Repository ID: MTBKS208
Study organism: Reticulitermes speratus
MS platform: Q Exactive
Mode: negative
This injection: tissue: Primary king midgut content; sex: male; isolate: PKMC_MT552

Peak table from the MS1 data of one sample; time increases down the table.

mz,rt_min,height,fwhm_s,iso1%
502.7606,9.84,3.0e4,27,-
529.8019,9.84,3.0e4,36,-
494.7890,9.84,2.8e4,84,-
532.8093,9.84,2.6e4,34,-
391.8177,9.84,2.4e4,72,-
350.8579,9.84,2.3e4,128,-
422.8373,9.84,2.3e4,32,-
327.8307,9.84,2.1e4,74,-
309.9211,9.84,2.0e4,127,-
226.9612,9.84,1.8e4,21,-
272.8833,9.84,1.8e4,73,-
424.7970,9.84,1.7e4,30,-
620.7638,9.88,2.8e4,47,-
302.9426,9.88,2.5e4,51,-
467.8347,9.88,2.0e4,24,-
490.8245,9.88,1.7e4,8,-
371.8496,9.88,1.7e4,17,-
404.9181,9.91,2.7e4,76,-
444.8881,9.91,2.6e4,57,-
380.8998,9.91,1.9e4,44,-
445.8316,9.91,1.9e4,34,-
306.9450,9.91,1.6e4,17,-
457.7833,9.94,1.9e4,51,-
554.2724,9.97,2.8e4,8,-
489.8264,9.97,2.6e4,31,-
582.7468,9.97,2.4e4,20,-
422.8202,9.97,2.2e4,19,-
400.8345,9.97,2.0e4,60,-
270.8712,9.97,2.0e4,28,-
480.7762,9.97,2.0e4,21,-
350.8671,9.97,2.0e4,20,-
311.8518,9.97,1.6e4,10,-
393.1716,10.01,4.3e4,10,-
457.1196,10.01,2.3e4,25,-
404.8664,10.01,2.0e4,23,-
342.1176,10.01,1.8e4,109,-
492.8550,10.05,2.0e4,86,-
375.8776,10.05,1.9e4,17,-
330.8992,10.05,1.7e4,31,-
407.8619,10.08,3.9e4,110,-
464.8217,10.11,3.9e4,28,-
430.8506,10.11,2.3e4,49,-
338.8744,10.11,2.1e4,119,-
316.8744,10.11,1.7e4,12,-
277.8768,10.11,1.5e4,30,-
550.7782,10.14,3.9e4,30,-
262.8586,10.14,3.8e4,15,-
478.7766,10.14,3.8e4,76,-
316.8009,10.14,3.1e4,15,-
249.9837,10.14,2.8e4,16,-
470.8376,10.14,2.7e4,35,-
274.8901,10.14,2.7e4,41,-
589.7618,10.14,2.5e4,19,-
537.7475,10.14,2.5e4,22,-
507.7988,10.14,2.5e4,43,-
408.8431,10.14,2.3e4,142,-
256.9369,10.14,2.3e4,105,-
249.1496,10.14,2.3e4,27,-
333.8825,10.14,2.3e4,17,-
508.7961,10.14,2.2e4,13,-
384.8617,10.14,2.0e4,63,-
440.8412,10.14,2.0e4,44,-
541.7960,10.14,1.9e4,22,-
539.7464,10.14,1.8e4,19,-
356.8802,10.14,1.7e4,13,-
371.1476,10.14,1.6e4,21,-
406.8612,10.14,1.5e4,27,-
495.8437,10.14,1.5e4,17,-
517.8326,10.18,3.1e4,31,-
534.7835,10.18,2.1e4,15,-
511.7924,10.18,2.1e4,30,-
330.8857,10.18,2.1e4,45,-
407.8263,10.18,1.7e4,86,-
384.8460,10.18,1.6e4,24,-
439.8881,10.22,2.4e4,30,-
298.2469,10.22,1.4e4,34,-
608.8084,10.26,2.6e4,25,-
491.8242,10.26,2.4e4,14,-
351.8676,10.26,2.2e4,19,-
488.7857,10.26,2.2e4,22,-
359.8709,10.26,2.1e4,72,-
457.8357,10.26,1.7e4,18,-
307.8904,10.26,1.5e4,22,-
464.8030,10.30,1.8e4,28,-
457.1196,10.30,1.8e4,18,-
321.9052,10.30,1.7e4,20,-
459.8371,10.32,2.3e4,93,-
414.9120,10.32,2.2e4,15,-
354.0616,10.32,1.9e4,20,-
392.8692,10.35,2.1e4,45,-
369.8604,10.35,2.0e4,17,-
276.9954,10.35,1.9e4,28,-
389.8750,10.35,1.6e4,32,-
412.8819,10.35,1.6e4,53,-
419.9848,10.39,2.4e4,11,-
515.8519,10.39,1.8e4,23,-
324.9238,10.39,1.7e4,66,-
434.8934,10.39,1.7e4,14,-
496.7885,10.39,1.6e4,15,-
348.9843,10.39,1.6e4,18,-
367.9079,10.39,1.5e4,17,-
470.8128,10.42,2.4e4,17,-
242.1760,10.42,2.3e4,132,-
427.8567,10.44,3.1e4,5,-
318.8933,10.44,3.0e4,43,-
788.9752,10.44,2.9e4,50,-
453.8578,10.44,2.3e4,134,-
426.8333,10.47,3.5e4,117,-
667.7047,10.47,3.0e4,27,-
299.9608,10.47,2.0e4,19,-
327.8874,10.47,1.6e4,41,-
313.2386,10.47,1.5e4,13,-
521.8447,10.51,1.9e4,36,-
260.9834,10.51,1.7e4,28,-
446.8322,10.51,1.6e4,12,-
414.9120,10.55,2.4e4,230,-
475.8491,10.55,2.3e4,60,-
504.8030,10.55,2.3e4,64,-
262.9119,10.55,2.2e4,63,-
534.7831,10.55,1.8e4,27,-
311.8519,10.58,2.0e4,29,-
344.8521,10.58,1.7e4,34,-
532.8091,10.61,3.4e4,18,-
485.8402,10.61,2.4e4,38,-
307.9373,10.61,2.3e4,51,-
395.8406,10.61,1.7e4,17,-
341.0323,10.61,1.6e4,60,-
230.9860,10.61,1.4e4,29,-
456.7876,10.65,4.4e4,18,-
433.1614,10.65,4.3e4,109,-
502.7609,10.65,3.4e4,13,-
316.8011,10.65,3.2e4,9,-
470.8123,10.65,2.9e4,9,-
249.9838,10.65,2.5e4,43,-
262.8586,10.65,2.4e4,22,-
422.8380,10.65,2.3e4,40,-
408.8430,10.65,2.2e4,17,-
582.7454,10.65,1.9e4,33,-
357.0610,10.65,1.8e4,25,-
339.8576,10.65,1.8e4,34,-
264.8730,10.65,1.5e4,24,-
526.7733,10.69,1.8e4,28,-
428.8099,10.69,1.7e4,15,-
503.8052,10.69,1.6e4,13,-
317.8480,10.69,1.6e4,44,-
333.8949,10.69,1.6e4,39,-
334.9154,10.69,1.6e4,15,-
256.9209,10.69,1.5e4,22,-
299.8824,10.69,1.5e4,38,-
294.8693,10.69,1.5e4,14,-
316.8748,10.74,2.2e4,24,-
252.9163,10.74,1.9e4,37,-
426.8668,10.74,1.5e4,17,-
488.8781,10.76,2.2e4,37,-
277.1445,10.76,1.8e4,95,-
330.8269,10.76,1.7e4,18,-
296.9974,10.76,1.7e4,48,-
485.7901,10.76,1.7e4,36,-
451.8433,10.76,1.5e4,16,-
396.1427,10.83,2.9e4,9,-
298.2469,10.83,2.2e4,48,-
317.9656,10.83,2.0e4,60,-
601.7943,10.83,1.7e4,43,-
345.8928,10.83,1.7e4,13,-
371.1477,10.83,1.6e4,20,-
296.9478,10.83,1.5e4,50,-
233.9306,10.87,3.6e4,63,-
323.9102,10.87,2.8e4,178,-
554.2726,10.87,2.4e4,13,-
321.9053,10.87,2.4e4,19,-
298.9646,10.87,1.9e4,48,-
446.8329,10.87,1.8e4,25,-
344.9790,10.90,2.6e4,52,-
342.8357,10.90,2.4e4,121,-
363.8765,10.90,2.1e4,21,-
400.8340,10.90,2.0e4,52,-
379.8665,10.90,2.0e4,56,-
330.8857,10.90,1.7e4,32,-
348.8696,10.90,1.6e4,20,-
620.7642,10.94,4.3e4,33,-
493.8211,10.94,3.0e4,11,-
330.8071,10.94,2.9e4,43,-
430.8506,10.94,2.2e4,21,-
686.7517,10.94,2.1e4,25,-
333.8825,10.94,2.0e4,34,-
474.7592,10.94,1.8e4,31,-
418.9109,10.94,1.7e4,15,-
272.8835,10.94,1.7e4,37,-
374.8953,10.94,1.6e4,12,-
488.7850,10.98,2.5e4,36,-
376.8908,10.98,1.8e4,9,-
478.8514,11.01,3.0e4,34,-
265.8509,11.01,3.0e4,27,-
393.8936,11.01,2.8e4,41,-
459.3328,11.01,2.6e4,124,-
489.8272,11.01,2.4e4,23,-
542.8206,11.01,2.2e4,33,-
277.8769,11.01,2.2e4,38,-
375.8781,11.01,2.1e4,77,-
330.8991,11.01,1.6e4,62,-
284.9502,11.04,2.4e4,19,-
327.9555,11.04,1.9e4,30,-
313.9684,11.04,1.8e4,119,-
550.7979,11.06,2.7e4,74,-
226.9613,11.06,2.2e4,65,-
304.9391,11.09,2.7e4,128,-
511.8174,11.09,2.6e4,54,-
475.8496,11.09,2.2e4,44,-
440.8407,11.09,1.8e4,26,-
374.8468,11.09,1.6e4,35,-
460.8572,11.09,1.5e4,18,-
274.8902,11.09,1.5e4,13,-
316.9477,11.12,1.5e4,28,-
344.8773,11.15,1.8e4,37,-
221.8420,11.15,1.7e4,23,-
508.8755,11.15,1.5e4,14,-
476.2778,11.19,2.5e4,10,-
232.8974,11.19,1.7e4,17,-
356.8799,11.19,1.6e4,13,-
333.8941,11.22,1.7e4,22,-
227.8941,11.25,3.0e4,39,-
337.8771,11.25,2.2e4,27,-
390.8375,11.25,1.7e4,12,-
552.7951,11.25,1.6e4,15,-
341.0320,11.25,1.4e4,27,-
348.9282,11.28,2.7e4,115,-
534.7827,11.28,2.3e4,17,-
357.0611,11.28,2.1e4,26,-
384.8865,11.28,2.0e4,18,-
252.9164,11.32,1.5e4,28,-
457.1192,11.35,2.1e4,37,-
391.8176,11.35,2.0e4,20,-
387.8932,11.35,1.9e4,40,-
290.0100,11.35,1.9e4,17,-
520.8305,11.35,1.8e4,17,-
469.1379,11.35,1.6e4,13,-
532.8080,11.35,1.5e4,11,-
346.9243,11.35,1.5e4,29,-
438.2626,11.38,3.7e4,10,-
620.7652,11.38,3.0e4,26,-
348.8697,11.38,1.5e4,15,-
325.8620,11.41,1.9e4,76,-
380.8998,11.41,1.8e4,75,-
389.8754,11.41,1.5e4,13,-
608.8098,11.44,2.9e4,53,-
794.8960,11.44,2.3e4,25,-
276.9955,11.44,1.8e4,24,-
311.8519,11.44,1.8e4,37,-
430.8855,11.44,1.7e4,20,-
405.8639,11.44,1.5e4,29,-
386.8945,11.47,2.0e4,99,-
289.9371,11.47,1.8e4,65,-
427.8573,11.47,1.8e4,171,-
321.9050,11.47,1.8e4,93,-
324.9239,11.47,1.7e4,20,-
700.9081,11.49,3.4e4,37,-
670.7803,11.49,2.4e4,37,-
296.9478,11.49,1.7e4,13,-
316.8751,11.49,1.5e4,22,-
511.7929,11.52,2.7e4,27,-
370.9317,11.52,2.4e4,20,-
317.9654,11.52,2.1e4,41,-
392.8694,11.52,1.9e4,55,-
340.2032,11.52,1.5e4,24,-
521.2142,11.52,1.4e4,22,-
462.8792,11.56,3.1e4,89,-
396.8721,11.56,2.7e4,11,-
539.8227,11.56,1.8e4,43,-
363.8764,11.56,1.8e4,46,-
522.7751,11.56,1.7e4,22,-
296.9976,11.56,1.7e4,12,-
340.9071,11.56,1.7e4,29,-
356.9222,11.56,1.5e4,27,-
440.8417,11.58,2.6e4,28,-
532.8089,11.58,2.4e4,13,-
601.7939,11.58,2.2e4,41,-
379.9360,11.58,2.0e4,25,-
447.8647,11.58,2.0e4,47,-
508.7985,11.58,1.9e4,13,-
558.7950,11.58,1.7e4,18,-
526.7729,11.58,1.6e4,12,-
402.9386,11.58,1.5e4,29,-
230.9859,11.58,1.5e4,54,-
724.9105,11.61,2.3e4,29,-
446.8324,11.61,1.8e4,13,-
327.8874,11.61,1.7e4,27,-
492.8550,11.65,1.9e4,94,-
254.9396,11.68,2.4e4,35,-
354.0614,11.68,1.7e4,51,-
542.8213,11.71,2.5e4,58,-
334.9504,11.71,2.3e4,56,-
387.8933,11.71,2.0e4,26,-
291.8838,11.74,3.4e4,35,-
248.9603,11.74,2.8e4,11,-
359.8711,11.74,2.2e4,66,-
311.8519,11.74,2.1e4,20,-
350.8675,11.74,1.9e4,22,-
478.8513,11.74,1.8e4,24,-
530.7908,11.74,1.7e4,11,-
348.8916,11.74,1.6e4,23,-
517.8324,11.77,3.0e4,158,-
485.8398,11.77,2.7e4,58,-
573.7885,11.77,2.7e4,141,-
369.8605,11.77,1.9e4,78,-
379.8663,11.77,1.8e4,16,-
288.9363,11.80,4.0e4,183,-
277.8768,11.80,1.6e4,28,-
234.9124,11.83,3.3e4,10,-
330.8068,11.83,3.3e4,12,-
537.7480,11.83,3.1e4,11,-
519.7769,11.83,2.9e4,10,-
470.8544,11.83,2.2e4,21,-
421.8414,11.83,2.0e4,53,-
333.8945,11.83,2.0e4,15,-
486.7672,11.83,1.9e4,13,-
344.8523,11.83,1.8e4,33,-
488.7864,11.83,1.8e4,27,-
385.8448,11.86,3.5e4,92,-
589.7621,11.86,3.5e4,35,-
405.8489,11.86,3.5e4,15,-
556.7190,11.86,3.1e4,23,-
634.7375,11.86,3.1e4,13,-
276.8965,11.86,2.8e4,31,-
275.9062,11.86,2.6e4,91,-
362.8646,11.86,2.5e4,47,-
333.8828,11.86,2.4e4,18,-
348.8700,11.86,2.2e4,34,-
480.7762,11.86,2.0e4,20,-
264.8733,11.86,1.7e4,21,-
272.8834,11.86,1.6e4,63,-
330.8859,11.86,1.6e4,22,-
270.8710,11.86,1.4e4,18,-
417.1926,11.90,2.6e4,9,-
425.8639,11.90,2.5e4,67,-
439.8878,11.90,2.4e4,121,-
404.9184,11.90,2.2e4,77,-
521.8446,11.90,1.6e4,28,-
438.8151,11.90,1.6e4,18,-
489.8277,11.90,1.5e4,25,-
382.8846,11.94,2.5e4,59,-
501.8584,11.94,2.2e4,95,-
476.8308,11.94,1.9e4,41,-
317.8802,11.94,1.9e4,28,-
338.8744,11.94,1.5e4,38,-
384.8869,11.98,1.9e4,24,-
445.8318,11.98,1.7e4,17,-
441.8359,11.98,1.7e4,20,-
299.2593,12.01,3.8e4,9,-
511.8176,12.01,2.7e4,38,-
254.9396,12.01,2.2e4,11,-
392.8694,12.05,2.2e4,27,-
270.9292,12.05,2.2e4,195,-
262.9119,12.05,1.9e4,33,-
248.9096,12.05,1.5e4,20,-
407.1873,12.09,2.8e4,16,-
534.7828,12.09,1.8e4,37,-
555.7968,12.09,1.8e4,20,-
508.8745,12.09,1.6e4,16,-
620.7641,12.11,2.9e4,38,-
342.8248,12.11,2.2e4,162,-
511.7923,12.11,1.8e4,22,-
376.8126,12.11,1.8e4,14,-
280.9677,12.11,1.5e4,20,-
380.8656,12.14,3.5e4,72,-
522.7751,12.14,2.4e4,27,-
365.8144,12.14,1.9e4,24,-
309.9210,12.14,1.8e4,30,-
464.8030,12.14,1.6e4,27,-
262.8584,12.14,1.5e4,16,-
333.8666,12.14,1.5e4,31,-
467.8184,12.17,4.1e4,16,-
660.7101,12.17,3.5e4,22,-
532.8087,12.17,3.2e4,31,-
316.8012,12.17,2.8e4,12,-
338.8406,12.17,2.6e4,20,-
476.8300,12.17,2.2e4,18,-
430.8507,12.17,2.1e4,22,-
447.8649,12.17,1.8e4,25,-
539.7476,12.17,1.7e4,18,-
504.8514,12.17,1.7e4,22,-
318.7980,12.17,1.6e4,25,-
294.9540,12.17,1.5e4,36,-
332.8692,12.17,1.5e4,33,-
298.9146,12.17,1.4e4,19,-
456.7875,12.21,3.2e4,19,-
478.7769,12.21,2.9e4,68,-
437.8476,12.21,2.3e4,14,-
422.8208,12.21,2.2e4,127,-
367.9069,12.21,2.2e4,32,-
457.7826,12.21,2.0e4,24,-
381.8583,12.21,1.5e4,32,-
492.8043,12.24,2.1e4,96,-
252.9163,12.24,1.7e4,25,-
384.8862,12.24,1.5e4,13,-
386.8945,12.28,2.1e4,24,-
279.8567,12.28,1.9e4,85,-
339.8578,12.28,1.8e4,191,-
398.8370,12.32,2.5e4,46,-
379.1376,12.32,2.5e4,74,-
521.2135,12.32,2.2e4,54,-
